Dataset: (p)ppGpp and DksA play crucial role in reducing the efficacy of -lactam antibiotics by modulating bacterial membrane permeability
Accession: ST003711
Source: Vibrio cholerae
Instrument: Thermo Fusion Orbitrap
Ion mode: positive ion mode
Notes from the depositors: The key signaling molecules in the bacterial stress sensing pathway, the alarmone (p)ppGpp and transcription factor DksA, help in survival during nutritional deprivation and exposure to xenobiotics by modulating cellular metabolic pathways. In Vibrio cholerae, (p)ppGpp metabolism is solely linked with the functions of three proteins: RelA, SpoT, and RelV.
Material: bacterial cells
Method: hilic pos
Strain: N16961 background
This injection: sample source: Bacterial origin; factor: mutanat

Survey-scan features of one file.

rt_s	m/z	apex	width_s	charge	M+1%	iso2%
323	632.4210	4.8e3	29	-	-	-
323	584.4738	4.4e3	29	-	-	-
323	101.0962	4.3e3	20	-	-	-
325	360.2130	2.8e4	9	-	-	-
325	454.6051	1.7e4	117	-	-	-
325	194.9457	1.4e4	11	-	-	-
325	232.9016	1.2e4	7	-	-	-
325	306.8341	1.1e4	14	-	-	-
325	216.9276	9.0e3	9	-	-	-
325	302.7456	8.7e3	117	-	-	-
325	436.6339	6.7e3	46	-	-	-
325	540.5174	6.2e3	92	-	-	-
325	553.3690	5.5e3	20	-	-	-
325	430.6170	5.1e3	29	-	-	-
325	157.1336	4.5e3	11	-	-	-
325	396.7029	4.2e3	9	-	-	-
327	246.0973	2.3e4	7	-	-	-
327	189.8900	9.1e3	69	-	-	-
327	450.6107	8.5e3	96	-	-	-
327	260.1857	5.3e3	7	-	-	-
327	282.7519	5.2e3	32	-	-	-
327	532.5325	5.1e3	18	-	-	-
327	569.5334	4.9e3	44	-	-	-
327	133.0860	4.5e3	14	-	-	-
329	239.1061	4.1e4	9	-	-	-
329	199.1805	3.5e4	301	-	-	-
329	692.3766	9.4e3	30	-	-	-
329	154.0050	8.3e3	53	-	-	-
329	548.5065	7.1e3	60	-	-	-
329	600.4729	6.9e3	37	-	-	-
329	191.8871	6.7e3	43	-	-	-
329	322.7703	5.2e3	25	-	-	-
329	362.7012	5.2e3	12	-	-	-
329	435.6450	4.8e3	20	-	-	-
329	365.7072	4.6e3	16	-	-	-
329	306.2721	4.5e3	23	-	-	-
330	96.9219	2.4e4	172	-	-	-
330	148.0969	2.4e4	11	-	-	-
330	479.1873	1.7e4	9	-	-	-
330	138.0550	1.3e4	9	-	-	-
